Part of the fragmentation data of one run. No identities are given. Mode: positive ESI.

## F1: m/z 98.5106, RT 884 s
vs [> 70 %]:
87.002, 96.008
m [10–30 %]:
77.997, 88.004, 97.007
w [≤ 10 %]:
86.005, 89.936, 90.945

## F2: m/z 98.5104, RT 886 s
vs [> 70 %]:
87.003, 96.008
m [10–30 %]:
77.996, 88.004, 97.007
w [≤ 10 %]:
79.022, 86.004, 88.023, 90.947

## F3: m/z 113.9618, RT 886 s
vs [> 70 %]:
113.962
s [30–70 %]:
90.946
m [10–30 %]:
100.942
w [≤ 10 %]:
82.996, 86.992, 89.039, 90.029, 90.999, 91.961, 91.996, 99.014, 100.008, 101.004, 102.007, 103.008, 108.958

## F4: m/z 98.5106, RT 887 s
vs [> 70 %]:
87.003
s [30–70 %]:
96.008
m [10–30 %]:
88.004, 97.008
w [≤ 10 %]:
77.997, 86.010, 88.021

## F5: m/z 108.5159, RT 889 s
vs [> 70 %]:
87.003, 96.007
m [10–30 %]:
77.997, 88.022, 97.030, 106.032
w [≤ 10 %]:
82.996, 86.003, 88.999, 90.944, 95.007, 97.013, 97.093, 97.988, 98.010, 99.118, 99.946, 100.953, 104.017, 105.012

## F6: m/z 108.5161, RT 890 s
vs [> 70 %]:
87.004
s [30–70 %]:
96.009, 97.026
m [10–30 %]:
77.998, 86.004, 90.944, 95.011, 105.012
w [≤ 10 %]:
76.994, 82.994, 88.003, 91.026, 98.014, 98.951, 99.950, 106.007, 106.025

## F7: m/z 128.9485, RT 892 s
vs [> 70 %]:
128.950
m [10–30 %]:
105.027, 106.026, 113.958, 118.942
w [≤ 10 %]:
83.085, 88.950, 88.965, 90.945, 97.030, 115.942, 117.022, 118.032

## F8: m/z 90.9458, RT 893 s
vs [> 70 %]:
87.002
m [10–30 %]:
76.018, 77.997, 78.998, 79.016, 81.963, 88.004, 88.021, 90.946

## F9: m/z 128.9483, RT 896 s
vs [> 70 %]:
128.949
m [10–30 %]:
106.032
w [≤ 10 %]:
88.980, 100.941, 116.032, 118.943, 125.939

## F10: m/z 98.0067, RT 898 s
vs [> 70 %]:
87.003
m [10–30 %]:
77.998, 96.008
w [≤ 10 %]:
78.997, 85.006, 88.004, 89.000, 90.946, 91.001, 95.007, 98.008

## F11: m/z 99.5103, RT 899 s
vs [> 70 %]:
87.003
s [30–70 %]:
77.998, 96.009
m [10–30 %]:
90.947
w [≤ 10 %]:
79.999, 82.996, 86.006, 88.004, 89.000, 97.010, 98.005

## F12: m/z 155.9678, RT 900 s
vs [> 70 %]:
150.968
s [30–70 %]:
132.957
m [10–30 %]:
90.946, 98.972, 116.987, 118.944, 128.966, 129.994, 135.950
w [≤ 10 %]:
84.957, 88.965, 101.067, 115.948, 126.959, 131.960, 133.954, 142.964, 151.971

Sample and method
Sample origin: Citrus sinensis
Mass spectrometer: maXis 4G
This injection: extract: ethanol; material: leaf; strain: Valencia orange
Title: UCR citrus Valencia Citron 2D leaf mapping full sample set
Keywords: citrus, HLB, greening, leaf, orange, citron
